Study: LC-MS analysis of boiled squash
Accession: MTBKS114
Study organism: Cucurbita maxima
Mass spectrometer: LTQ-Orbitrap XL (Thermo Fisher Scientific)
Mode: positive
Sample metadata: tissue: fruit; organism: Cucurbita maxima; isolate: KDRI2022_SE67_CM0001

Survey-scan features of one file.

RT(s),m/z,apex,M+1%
2869,146.980,6.7e5,-
2872,144.982,1.4e6,-
2874,146.980,6.4e5,-
2892,144.982,1.7e6,-
2892,146.980,7.5e5,-
2892,522.355,6.9e5,30
2922,144.982,1.4e6,-
2936,144.982,1.6e6,-
2936,146.980,7.2e5,-
2942,146.980,6.8e5,-
2953,144.982,1.6e6,-
2959,425.214,9.9e5,22
2972,144.982,1.5e6,-
2973,284.295,8.3e5,19
2975,146.980,7.3e5,-
2979,511.209,2.9e6,34
2979,527.183,1.0e6,34
2979,534.285,6.9e5,33
2995,144.982,1.5e6,-
2995,639.402,8.3e5,41
3015,144.982,1.1e6,-
3052,144.982,1.1e6,-
3101,415.042,1.1e6,14
3104,280.263,1.1e6,20
3108,961.586,3.9e6,58
3117,956.631,3.8e6,55
3117,985.665,7.1e5,32
3120,615.498,2.8e6,44
3123,984.662,1.2e6,-
3128,447.287,6.5e5,31
3134,144.982,8.0e5,-
3143,380.032,2.7e6,16
3143,379.038,1.5e6,-
3162,1120.700,1.4e6,64
3164,1126.659,1.3e6,-
3164,617.514,7.0e5,42
3188,144.982,1.1e6,-
3200,1099.639,6.3e5,63
3202,144.982,1.5e6,-
3211,144.982,1.7e6,-
3217,639.402,1.4e6,42
3225,144.982,2.4e6,-
3225,146.980,1.1e6,-
3231,585.430,1.3e6,36
3231,623.407,6.1e5,41
3234,583.415,1.8e6,-
3234,584.421,1.2e6,-
3238,599.409,1.3e6,40
3279,146.980,9.6e5,-
3285,792.562,1.7e6,50
3287,797.517,1.0e7,50
3287,613.483,9.8e5,40
3289,144.982,2.2e6,-
3295,146.980,1.1e6,-
3300,144.982,2.3e6,-
3301,146.980,1.2e6,-
3303,144.982,2.7e6,-
3303,271.188,1.8e6,14
3318,144.982,2.0e6,-
3318,1117.672,7.9e5,33
3323,1121.623,3.7e6,62
3323,613.483,6.2e5,47
3328,591.260,1.7e6,36
3328,1116.668,1.3e6,-
3332,282.279,1.6e6,18
3338,144.982,2.1e6,-
3338,146.980,9.4e5,-
3341,593.276,3.1e6,38
3349,589.244,6.6e5,35
3357,144.982,2.3e6,-
3357,685.435,1.1e6,44
3358,146.980,1.0e6,-
3373,583.414,2.4e6,41
3375,623.407,5.0e6,43
3387,146.980,9.0e5,-
3406,963.602,5.0e6,57
3406,958.646,1.6e6,57
3406,617.514,7.3e5,42
3408,471.105,8.1e5,18
3411,144.982,2.2e7,4
3411,184.986,1.7e6,-
3411,1283.676,1.5e6,70
3411,814.988,1.5e6,29
3411,125.986,1.3e6,-
3411,103.956,1.2e6,-
3411,167.013,1.1e6,-
3411,480.984,1.1e6,17
3411,818.982,7.9e5,24
3411,478.986,7.8e5,-
3411,186.981,6.7e5,-
3412,111.020,1.5e6,-
3412,490.287,7.2e5,60
3412,149.953,6.7e5,-
3412,190.979,6.6e5,-
3414,158.003,2.9e6,-
3414,613.482,7.1e5,-
3416,132.004,3.0e6,-
3416,173.030,2.0e6,-
